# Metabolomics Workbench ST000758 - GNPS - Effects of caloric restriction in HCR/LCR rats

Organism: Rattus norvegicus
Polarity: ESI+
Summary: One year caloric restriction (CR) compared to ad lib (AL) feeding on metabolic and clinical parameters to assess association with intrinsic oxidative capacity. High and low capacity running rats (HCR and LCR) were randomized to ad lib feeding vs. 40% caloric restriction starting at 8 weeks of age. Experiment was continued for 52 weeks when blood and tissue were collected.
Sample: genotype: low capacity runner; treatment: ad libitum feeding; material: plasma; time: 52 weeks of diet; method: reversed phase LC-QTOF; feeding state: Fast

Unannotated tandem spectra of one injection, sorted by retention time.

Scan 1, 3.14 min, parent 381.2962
#ProductMz  Relative (%)
59.0622  1
69.0742  1
149.1343  1
195.1213  5
260.9577  8
278.9677  3
323.2263  25
341.2388  12
364.1820  3
364.3328  12
381.2994  100

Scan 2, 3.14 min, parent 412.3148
#ProductMz  Relative (%)
71.0874  3
89.0614  7
107.0696  12
129.1247  3
149.0248  6
184.0803  6
275.2589  64
351.3096  29
352.3116  100
377.3468  5
395.2926  7
395.3313  4
395.3579  5

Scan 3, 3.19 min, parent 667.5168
#ProductMz  Relative (%)
309.2083  16
323.2251  26
327.2204  6
341.2379  12
359.2456  1
383.2480  4
401.2538  1
607.4951  32
625.5017  4
649.5123  1
667.5145  100

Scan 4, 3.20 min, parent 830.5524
#ProductMz  Relative (%)
184.0729  11
594.3705  1
647.4967  1
712.4482  1
750.5261  1
794.5295  4
812.5393  12
813.3541  1
827.8572  1
830.5504  100

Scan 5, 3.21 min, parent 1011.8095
#ProductMz  Relative (%)
309.2102  4
383.2454  2
635.4891  3
653.5015  3
667.5170  98
685.5261  4
727.5363  14
951.7842  4
1011.8076  100

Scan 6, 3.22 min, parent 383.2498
#ProductMz  Relative (%)
322.1920  2
323.2253  100
341.2357  42
383.2541  36

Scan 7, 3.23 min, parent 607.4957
#ProductMz  Relative (%)
219.1698  3
251.0525  3
323.2254  100
341.2347  39
359.2605  2
391.1809  4
434.7612  6
435.2549  8
478.3178  8
479.3335  9
551.3984  6
607.4958  95

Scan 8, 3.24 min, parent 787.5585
#ProductMz  Relative (%)
184.0726  3
309.2107  12
327.2226  5
383.2484  7
401.2573  4
443.2669  79
461.2769  3
475.2931  2
607.4955  2
635.4858  4
653.5041  6
667.5185  21
727.5326  36
787.5539  100

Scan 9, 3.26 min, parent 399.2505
#ProductMz  Relative (%)
57.0747  4
101.0969  7
123.1186  3
143.0157  3
173.0391  6
173.0970  13
175.1070  4
199.0716  14
219.2069  6
256.9569  9
269.1857  3
299.1609  50
338.9711  5
341.2026  20
353.3191  4
363.2997  7
381.3082  25
399.2471  100

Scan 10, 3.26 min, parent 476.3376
#ProductMz  Relative (%)
57.0772  4
121.0999  4
135.0820  5
137.0952  33
149.0952  2
177.1260  22
193.1559  8
219.1372  7
251.0446  3
367.2220  3
385.2444  3
413.3052  34
420.2436  2
423.2862  22
441.2992  100
459.2698  2
459.3110  13
476.3344  43

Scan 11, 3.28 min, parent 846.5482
#ProductMz  Relative (%)
184.0721  13
551.2266  3
620.3765  1
620.3951  1
646.4014  1
695.2753  1
778.5222  2
784.5397  1
786.4754  1
787.4603  1
792.5110  2
793.5344  2
810.5231  4
811.5039  1
814.5523  1
828.5321  18
829.3491  16
846.5514  100

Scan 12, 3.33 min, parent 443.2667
#ProductMz  Relative (%)
309.2102  48
323.2243  100
327.2195  18
341.2358  41
359.2515  3
383.2458  36
401.2550  10
426.3098  3
443.2663  66

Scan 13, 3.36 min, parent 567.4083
#ProductMz  Relative (%)
59.0617  2
184.0747  6
284.2921  3
382.0934  2
383.3297  100
387.1059  2
507.2301  30
525.2195  6
525.2399  11
549.4183  2
567.4100  45

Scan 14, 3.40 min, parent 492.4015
#ProductMz  Relative (%)
100.1132  4
102.1277  77
251.0460  29
269.1499  4
307.1075  25
325.2242  5
362.0105  3
363.1756  84
369.0097  3
372.2542  5
383.0241  3
419.2339  47
457.3337  7
475.3021  100
475.3469  3
475.3654  3
478.3194  3
492.4000  20

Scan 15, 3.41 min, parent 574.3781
#ProductMz  Relative (%)
104.1081  3
146.9798  1
279.1068  2
367.3416  2
369.3463  5
383.3315  3
479.3357  1
479.3540  2
515.3073  42
539.4014  4
539.4311  1
539.4606  1
556.4335  2
557.2722  4
557.2874  5
557.3971  4
557.4322  3
574.3801  100

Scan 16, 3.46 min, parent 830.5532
#ProductMz  Relative (%)
184.0716  11
634.4022  1
672.4209  1
778.5354  1
794.5368  6
812.5368  12
813.5325  1
827.8928  1
830.5506  100

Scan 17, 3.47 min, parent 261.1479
#ProductMz  Relative (%)
71.9544  4
98.9756  100
99.9780  25
116.9845  8
139.9901  6
140.0004  43
141.0051  17
158.9931  28
159.0344  12
159.9965  15
160.0180  9
160.0366  25
177.0094  26
178.0081  10

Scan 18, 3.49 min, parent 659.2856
#ProductMz  Relative (%)
383.3273  1
384.3401  1
641.4670  1
659.2877  100

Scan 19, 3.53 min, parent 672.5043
#ProductMz  Relative (%)
171.1031  3
171.1146  1
184.0707  1
227.1289  12
229.1402  2
381.2155  15
381.3163  2
383.3329  5
399.2389  23
467.3698  16
483.3645  18
612.4193  1
637.4662  18
654.4418  3
655.3195  4
655.4534  7
655.4801  3
672.4981  100

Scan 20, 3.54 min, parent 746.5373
#ProductMz  Relative (%)
133.0840  2
177.0897  9
177.1098  1
184.0739  13
356.2872  6
383.3339  1
413.2713  9
547.3301  2
558.4197  1
655.3142  1
728.5227  42
728.5851  2
729.3091  2
729.4520  1
746.5382  100

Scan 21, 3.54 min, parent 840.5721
#ProductMz  Relative (%)
184.0726  22
672.4227  12
804.5491  62
822.5603  95
840.5723  100

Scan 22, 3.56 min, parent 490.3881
#ProductMz  Relative (%)
83.0891  5
100.1136  47
124.9972  3
184.0687  4
313.2780  1
354.2226  3
371.2493  11
490.3938  100

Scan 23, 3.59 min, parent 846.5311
#ProductMz  Relative (%)
184.0729  11
620.4081  1
663.4959  1
786.5407  1
787.4716  1
788.5392  2
810.5130  1
810.5547  1
812.5355  1
828.5290  15
829.3403  1
843.8418  1
846.5402  100

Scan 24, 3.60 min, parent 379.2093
#ProductMz  Relative (%)
149.0215  35
154.9359  5
172.9409  12
214.9523  100
232.9669  13
249.0700  6
256.9634  14
258.9494  5
258.9675  7
275.0103  6
276.9537  8
276.9735  10
319.1518  5
319.2686  5
344.2450  5
362.2173  6
362.3059  7
379.2048  5

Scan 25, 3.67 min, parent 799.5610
#ProductMz  Relative (%)
113.1338  3
149.0227  29
150.0265  6
167.0333  9
168.0376  2
184.0731  13
261.1459  4
262.1533  3
279.1590  11
280.1612  5
391.2838  97
392.2869  96
408.3127  3
409.3105  3
763.5456  6
781.5571  58
782.5173  2
799.5712  100

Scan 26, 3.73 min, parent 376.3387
#ProductMz  Relative (%)
57.0733  5
71.0872  3
81.0691  2
85.1028  3
95.0845  4
97.1017  2
109.1022  3
123.1159  3
151.1500  3
249.2563  3
256.9642  5
267.2682  17
285.2783  9
340.2216  2
341.3052  100
359.3152  60

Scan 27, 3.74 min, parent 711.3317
#ProductMz  Relative (%)
59.0620  7
353.2283  8
402.3332  3
402.3530  3
413.2602  1
413.2817  4
414.2645  6
651.3862  4
651.4538  6
711.3293  100

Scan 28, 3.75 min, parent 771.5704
#ProductMz  Relative (%)
184.0730  18
185.0771  2
301.1411  3
369.3516  3
381.2243  2
381.3013  6
413.2673  100
729.4442  4
753.5311  61
754.4999  2
771.5804  30

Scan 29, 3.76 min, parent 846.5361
#ProductMz  Relative (%)
184.0734  11
620.3901  1
650.3929  1
702.4301  1
787.5211  1
788.5413  2
810.5117  1
810.5472  1
828.5411  15
843.8062  1
846.5396  100

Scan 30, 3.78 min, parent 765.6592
#ProductMz  Relative (%)
184.0723  3
224.0648  2
340.2966  3
364.1627  2
365.3240  100
369.3521  2
383.3293  14
580.5328  3
705.4549  8
707.5087  3
747.4830  3
747.5100  3
748.5155  8
765.6595  44

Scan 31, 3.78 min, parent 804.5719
#ProductMz  Relative (%)
177.0894  3
184.0731  9
402.3479  1
403.3455  1
404.3579  1
412.9420  1
413.2639  15
414.2675  14
591.3364  2
754.5399  11
769.5314  1
772.5456  20
786.5148  1
786.5570  12
787.5216  1
788.5388  2
802.0083  1
804.5670  100

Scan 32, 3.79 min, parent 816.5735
#ProductMz  Relative (%)
184.0727  12
185.0771  1
665.2634  1
676.4585  1
716.4819  2
780.5483  3
798.5585  17
799.3329  1
813.9406  1
816.5703  100

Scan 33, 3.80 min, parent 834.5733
#ProductMz  Relative (%)
219.1729  3
336.1920  3
470.2248  2
498.2961  2
554.3575  3
576.2671  8
632.3309  10
660.3986  6
688.3956  6
716.4602  3
761.4808  14
772.5205  3
817.5452  100
834.5746  51

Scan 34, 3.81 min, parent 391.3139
#ProductMz  Relative (%)
71.0874  3
121.0281  2
149.0237  100
167.0344  12
279.1601  7

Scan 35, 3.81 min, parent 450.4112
#ProductMz  Relative (%)
59.0632  60
60.0659  5
89.0617  18
133.0861  4
151.0965  13
184.0701  10
281.0518  3
329.3149  2
341.0568  14
347.2846  6
347.3157  100
409.3667  5
415.2689  8
433.3859  15
433.4094  7
450.4117  21

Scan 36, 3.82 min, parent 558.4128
#ProductMz  Relative (%)
95.0890  3
133.0986  4
147.1140  4
151.0949  4
168.1215  12
190.0679  9
217.1912  3
357.0688  6
369.3528  100
383.3326  62
517.3276  13
517.3517  3
523.3876  5
523.3975  11
541.3238  3
541.3714  5
541.3928  3
558.4128  61

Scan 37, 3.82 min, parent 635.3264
#ProductMz  Relative (%)
173.1497  21
184.0743  18
228.2098  8
279.1043  13
369.3464  54
370.3579  81
383.3333  20
391.1821  26
467.1556  28
478.3363  34
523.1985  48
523.2236  18
579.2668  25
617.4141  26
617.4718  52
618.4307  19
626.9685  13
635.3301  100

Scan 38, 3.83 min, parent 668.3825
#ProductMz  Relative (%)
353.1822  3
353.1943  5
595.2930  12
615.4238  3
615.4868  5
651.3534  100
651.3886  7
668.3815  15

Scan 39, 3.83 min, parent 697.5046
#ProductMz  Relative (%)
367.1966  10
369.3512  20
383.3305  70
600.4380  38
635.4074  26
637.3246  13
651.3375  52
679.4744  100
680.4294  13
680.4644  27

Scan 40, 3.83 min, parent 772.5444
#ProductMz  Relative (%)
184.0729  28
754.5353  100
772.5464  78

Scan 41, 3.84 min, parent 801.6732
#ProductMz  Relative (%)
184.0725  30
185.0777  4
391.2856  7
392.2877  13
393.2909  8
400.3604  7
401.1956  8
401.3417  98
632.4367  4
633.4252  5
741.4633  10
741.5171  8
765.5565  58
766.5403  7
783.5712  100
784.5176  10
790.5616  10
801.6722  7

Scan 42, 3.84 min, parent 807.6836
#ProductMz  Relative (%)
184.0733  3
399.2413  2
400.2517  1
407.3065  3
407.3477  17
414.2715  1
417.1767  2
417.3581  1
423.9942  1
424.3599  2
425.3616  25
685.3809  2
772.5275  1
775.5442  1
789.5434  4
789.5678  3
790.5338  4
807.6845  100

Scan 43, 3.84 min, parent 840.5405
#ProductMz  Relative (%)
184.0726  47
449.3335  3
450.3421  3
712.4838  3
804.5478  21
822.5603  100
837.8770  2

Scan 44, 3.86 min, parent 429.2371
#ProductMz  Relative (%)
88.1103  2
123.1218  3
124.9972  1
165.0876  1
184.0732  24
369.1844  7
369.2105  4
383.3157  6
383.3309  6
383.3516  2
387.1981  9
396.2793  8
411.3574  22
420.3031  4
429.2387  100

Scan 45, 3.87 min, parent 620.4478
#ProductMz  Relative (%)
147.1168  2
217.1938  2
230.2459  13
233.2315  3
287.2600  2
367.3395  3
369.3509  100
370.3540  6
499.2964  2
500.3122  12
517.3167  3
518.3177  10
525.2263  4
560.3451  2
603.4079  3
603.4368  5
620.4489  32

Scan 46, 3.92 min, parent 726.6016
#ProductMz  Relative (%)
113.1365  7
149.0222  32
167.0316  17
261.1487  8
279.1603  14
335.1247  4
335.2142  6
336.2304  3
341.3093  3
383.3327  4
391.2827  100
655.4782  6
666.4048  4
691.4880  5
708.4831  3
709.4075  3
709.4432  7
726.5925  4

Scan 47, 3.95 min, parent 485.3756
#ProductMz  Relative (%)
59.0632  23
172.9398  5
172.9828  8
175.0099  2
231.0773  2
304.9501  3
324.2293  5
364.9699  2
380.9740  2
383.0250  3
383.3316  3
412.2513  5
412.2770  2
425.3550  2
425.3724  9
450.3681  3
467.4069  3
485.3691  100

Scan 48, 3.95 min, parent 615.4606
#ProductMz  Relative (%)
133.0632  1
177.0913  13
178.0938  7
225.1044  3
368.3344  2
369.3509  2
370.3527  3
383.3482  1
384.3343  3
384.3607  1
413.2634  2
415.2310  1
416.2347  3
513.2616  2
519.9146  2
580.4089  2
598.4402  2
615.4623  100

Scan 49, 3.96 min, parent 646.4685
#ProductMz  Relative (%)
147.1166  4
239.1319  3
256.1524  3
313.1624  3
367.3318  3
368.1681  5
369.3508  100
370.3615  6
383.3291  5
391.2920  5
453.3588  7
467.3718  3
481.3803  3
611.4523  6
611.4763  4
629.3892  3
629.4418  10
646.4673  68

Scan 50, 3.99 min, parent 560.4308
#ProductMz  Relative (%)
135.1156  3
147.1148  3
149.1336  2
161.1322  4
175.1483  2
243.2116  3
367.3462  3
368.1622  2
369.3509  100
383.3166  5
383.3301  3
385.3529  3
525.4219  4
560.4265  29

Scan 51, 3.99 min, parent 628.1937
#ProductMz  Relative (%)
207.0302  6
223.0628  23
225.0416  4
266.9984  12
281.0526  13
285.0115  5
297.0855  8
341.0165  19
355.0693  85
359.0262  3
369.3452  3
371.1007  100
429.0874  13
445.1202  27
593.1570  8
611.1567  5
611.1887  3
628.1970  62

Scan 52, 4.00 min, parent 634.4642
#ProductMz  Relative (%)
124.9977  4
184.0722  28
215.1759  5
225.0512  4
243.2041  3
249.1001  7
266.0595  6
359.0713  5
367.3236  8
367.3442  9
369.3221  5
369.3513  100
370.3510  8
374.1112  5
391.2945  11
617.4011  27
617.4429  22
632.4073  4

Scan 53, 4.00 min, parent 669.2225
#ProductMz  Relative (%)
59.0645  27
219.1755  14
279.0780  10
279.0980  38
596.3700  14
616.4911  19
651.4570  15
669.2240  100

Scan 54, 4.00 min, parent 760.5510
#ProductMz  Relative (%)
184.0733  24
742.5374  100
760.5477  80

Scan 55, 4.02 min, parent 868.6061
#ProductMz  Relative (%)
184.0726  16
685.4752  2
740.5236  2
742.5013  5
809.4714  1
832.5816  49
850.5917  63
868.5989  100

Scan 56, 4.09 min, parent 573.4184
#ProductMz  Relative (%)
149.1313  3
161.1304  9
183.1438  3
185.1517  3
229.1881  5
287.2809  6
367.3474  7
368.3313  11
368.3608  2
369.3519  28
370.3531  100
383.3273  7
384.3344  14
386.3476  6
453.1841  5
531.3242  6
556.3951  16
573.4119  28

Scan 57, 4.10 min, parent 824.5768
#ProductMz  Relative (%)
184.0729  15
806.5635  49
824.5740  100

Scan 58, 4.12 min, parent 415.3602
#ProductMz  Relative (%)
95.0872  1
109.1001  1
119.0846  1
175.1117  2
184.0788  1
197.1370  1
201.1282  1
303.0836  2
314.2462  1
328.2455  1
355.3005  1
373.2839  5
379.3230  1
379.3459  3
397.2930  2
397.3468  6
398.3364  1
415.3545  100

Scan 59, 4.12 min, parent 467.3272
#ProductMz  Relative (%)
85.1084  4
149.0263  8
151.1478  4
175.0143  20
231.0770  18
355.2000  78
391.2856  31
408.4103  9
411.2620  100
411.3033  13
425.3710  3
426.3531  5

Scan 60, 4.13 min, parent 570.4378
#ProductMz  Relative (%)
102.1273  3
133.0647  3
133.0876  3
177.0909  43
339.2826  2
341.3161  2
367.3315  2
371.2173  13
383.3315  31
384.3394  4
489.4729  2
493.3933  3
517.4621  3
535.3920  4
535.4563  2
553.3964  5
553.4830  4
570.4395  100

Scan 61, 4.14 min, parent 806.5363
#ProductMz  Relative (%)
184.0725  10
399.2465  1
414.2708  1
415.2115  1
415.2755  1
416.2150  1
623.4617  1
747.4650  1
747.5106  1
771.5043  1
785.9614  1
788.5273  18
806.5382  100

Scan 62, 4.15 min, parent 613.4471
#ProductMz  Relative (%)
59.0610  4
149.1349  4
367.3492  5
369.3539  47
370.3701  8
383.3298  17
384.3279  6
424.3179  6
487.0455  3
488.0724  4
494.3886  3
553.3568  10
554.3400  5
554.3673  7
572.3979  4
578.1940  5
595.4901  5
613.4508  100

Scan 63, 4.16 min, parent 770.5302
#ProductMz  Relative (%)
184.0732  19
367.3361  1
383.3376  1
735.5450  2
752.5222  53
770.5308  100

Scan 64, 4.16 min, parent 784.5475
#ProductMz  Relative (%)
184.0725  22
367.3374  4
369.3481  2
383.3283  5
393.2967  3
394.2961  5
413.2651  2
749.5432  5
766.5337  96
767.5516  2
784.5518  100

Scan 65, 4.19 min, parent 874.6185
#ProductMz  Relative (%)
184.0729  52
355.2075  8
411.2652  100
467.3250  14
484.3551  47
662.4350  4
674.4359  9
688.4661  4
747.4655  5
812.5085  4
812.5793  3
820.5486  5
838.5483  8
838.5715  5
856.5618  97
857.5649  4

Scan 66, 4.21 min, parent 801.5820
#ProductMz  Relative (%)
184.0725  19
185.0750  2
392.2860  2
393.2924  3
783.5686  86
801.5732  100

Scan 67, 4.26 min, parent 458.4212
#ProductMz  Relative (%)
88.1132  100
165.0928  8
184.0723  17
217.0508  10
273.1131  12
285.1595  14
286.1720  10
329.1756  31
333.1680  8
381.3332  9
385.2390  67
397.2764  16
398.2906  52
416.3115  13
423.3829  16
441.2962  22
441.3198  14
458.4166  71

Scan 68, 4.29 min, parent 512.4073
#ProductMz  Relative (%)
88.1130  53
133.0854  14
177.1177  6
184.0734  5
245.1595  5
285.1855  7
313.1749  12
341.2446  18
341.2743  6
351.2540  34
369.2377  25
369.2622  16
369.2872  7
384.3409  7
411.2839  25
425.3025  100
477.3643  11
494.3911  10

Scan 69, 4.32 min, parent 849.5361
#ProductMz  Relative (%)
163.1098  3
184.0735  21
185.0760  4
219.1722  6
514.2138  7
608.2604  50
664.3186  17
720.3840  10
756.5493  3
788.5109  6
789.5558  3
790.5089  3
796.5400  3
814.4976  3
814.5425  3
831.5704  100
832.6012  3
846.7894  3

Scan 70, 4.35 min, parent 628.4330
#ProductMz  Relative (%)
133.0644  7
177.0909  45
223.0641  9
355.0694  16
355.2094  26
369.3516  43
371.0991  19
383.3285  14
415.2307  12
429.0896  5
439.3434  19
453.3549  5
467.3745  15
569.3580  41
611.1787  4
611.4257  23
611.4595  13
628.4341  100

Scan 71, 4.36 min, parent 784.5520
#ProductMz  Relative (%)
184.0723  18
367.3352  3
369.3500  4
383.3305  7
731.5128  3
749.5397  6
766.5345  74
767.5358  4
784.5455  100

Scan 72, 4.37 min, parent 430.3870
#ProductMz  Relative (%)
91.0542  1
95.0925  1
98.0955  1
111.0438  1
114.0928  1
156.1363  3
159.1193  1
174.1467  13
192.1557  1
297.2777  11
371.3232  1
394.3569  1
395.2501  1
395.3287  1
412.3734  7
413.3013  2
413.3668  2
430.3876  100

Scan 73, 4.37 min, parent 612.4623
#ProductMz  Relative (%)
159.0789  8
170.0813  4
175.0211  2
215.1418  4
231.0787  3
355.0726  4
367.3421  6
369.3586  4
383.3319  45
487.0566  6
499.0913  3
539.2491  4
577.4542  8
577.4960  3
595.3140  34
595.4233  7
610.4902  3
612.4612  100

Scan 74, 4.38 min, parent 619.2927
#ProductMz  Relative (%)
117.0104  2
149.0255  4
251.1055  4
279.1552  3
287.2685  2
368.3376  5
369.3525  11
370.3507  16
371.8184  2
383.3418  2
398.3745  5
398.4032  3
533.2258  4
563.2369  4
589.2803  15
589.3062  3
602.4423  13
619.2955  100
